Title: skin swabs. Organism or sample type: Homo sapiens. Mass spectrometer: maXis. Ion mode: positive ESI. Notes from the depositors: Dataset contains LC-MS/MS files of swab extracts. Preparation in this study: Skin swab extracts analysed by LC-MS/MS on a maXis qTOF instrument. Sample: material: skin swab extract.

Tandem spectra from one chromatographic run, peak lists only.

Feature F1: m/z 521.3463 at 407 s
> 50 % at m/z 521.344.
≤ 15 % at m/z 519.333, 133.085, 518.368, 519.835, 438.999, 135.121, 421.216, 481.365, 519.664, 101.091, 444.777, 424.234, 191.126, 157.122, 237.113, 514.887, 307.179, 177.110, 188.072, 185.126, 463.256, 298.343, 400.278, 428.776, 173.117, 263.221, 294.212.

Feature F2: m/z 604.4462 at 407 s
> 50 % at m/z 604.437.
15–50 % at m/z 587.411.
≤ 15 % at m/z 305.255, 306.249, 133.088, 448.264, 263.162, 177.117, 545.403, 165.095, 261.225, 201.121, 235.131, 273.219, 343.285, 588.418, 209.123, 349.275, 89.065, 602.376, 602.062, 177.180, 182.121, 435.269, 602.415, 359.227, 131.066, 205.017.

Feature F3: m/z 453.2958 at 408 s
> 50 % at m/z 453.293.
15–50 % at m/z 351.702, 89.060, 351.201.
≤ 15 % at m/z 177.114, 133.084, 450.818, 199.127, 362.223, 121.065, 154.101, 259.241, 424.296, 329.179, 99.115, 198.948, 253.163, 261.183, 124.079, 393.310, 217.158, 361.686, 253.137, 303.233, 359.696, 147.061, 450.783, 283.182.

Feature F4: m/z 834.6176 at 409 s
> 50 % at m/z 834.610.
15–50 % at m/z 133.089.
≤ 15 % at m/z 177.109, 635.384, 178.115, 89.061, 221.135, 779.538, 117.098, 405.246, 345.276, 831.809, 227.237, 832.524, 549.837, 220.122, 698.380, 561.259, 831.486, 271.209, 263.147, 779.606, 265.169, 440.662, 228.117, 571.287, 749.541, 795.141.

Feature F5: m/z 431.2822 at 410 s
> 50 % at m/z 431.277.
15–50 % at m/z 133.085, 429.316.
≤ 15 % at m/z 388.251, 311.299, 329.172, 134.090, 253.157, 429.273, 89.061, 397.312, 177.115, 228.115, 95.047, 235.149, 161.119, 413.286, 413.344, 191.147, 412.297, 165.100, 204.130, 293.145, 229.215, 428.253, 393.127, 400.304, 190.151.

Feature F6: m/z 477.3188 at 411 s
> 50 % at m/z 477.316.
15–50 % at m/z 475.304, 475.804.
≤ 15 % at m/z 475.362, 89.063, 257.183, 462.257, 227.129, 234.000, 101.060, 456.347, 450.801, 443.360, 179.181, 410.302, 103.071, 177.112, 409.280, 277.148, 221.141, 459.367, 190.935, 261.135, 335.189, 288.264, 415.309, 161.122, 177.088.

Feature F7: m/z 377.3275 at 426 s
> 50 % at m/z 377.332, 195.122.
15–50 % at m/z 164.906, 149.024, 133.091.
≤ 15 % at m/z 302.059, 323.674, 133.070, 280.295, 350.218, 357.279.

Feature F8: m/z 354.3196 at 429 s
> 50 % at m/z 331.306, 354.320, 99.064, 101.040, 313.284.
15–50 % at m/z 210.194, 293.257, 295.277, 209.188, 100.065, 326.818, 243.207, 296.279, 317.015, 311.369, 132.089, 214.016, 332.302.
≤ 15 % at m/z 114.076, 228.125, 231.038, 295.307, 289.211, 300.028, 349.323, 313.340.

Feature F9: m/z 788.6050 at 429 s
> 50 % at m/z 788.611.
15–50 % at m/z 591.366, 133.090.
≤ 15 % at m/z 547.330, 592.362, 177.105, 175.097, 259.226, 185.193, 187.114, 309.189, 298.190, 459.297, 439.300, 471.298, 785.497, 249.122, 249.169, 532.458, 231.215, 310.204, 756.533, 547.885, 129.080, 499.339, 780.763, 505.227, 569.125.

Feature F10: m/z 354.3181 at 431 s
> 50 % at m/z 354.317.
15–50 % at m/z 331.303, 313.287.
≤ 15 % at m/z 228.070, 109.100, 99.063, 99.046, 77.004, 332.308, 255.294, 141.088, 191.024, 100.062, 338.331, 312.151, 336.307, 101.036, 337.312, 331.921, 103.072, 196.985, 228.120, 235.071, 313.814, 311.149.

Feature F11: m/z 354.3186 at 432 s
> 50 % at m/z 354.316.
15–50 % at m/z 331.304, 332.304, 313.291.
≤ 15 % at m/z 195.212, 228.119, 95.016, 101.048, 338.343, 337.307, 336.304, 295.285, 154.102, 349.061, 116.051, 140.088, 223.168, 235.068, 310.311, 351.716, 135.085, 213.906, 352.259, 111.113, 349.321, 321.117.

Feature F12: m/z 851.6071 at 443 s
> 50 % at m/z 851.604.
≤ 15 % at m/z 808.001, 847.662, 131.107, 850.044, 498.355, 147.100, 188.113, 379.290, 789.014, 847.380, 462.269, 145.131, 790.757, 461.110, 548.322, 231.232, 673.460, 376.299, 171.174, 616.457, 813.142, 849.537, 523.421, 848.606, 808.982, 494.283, 597.181.
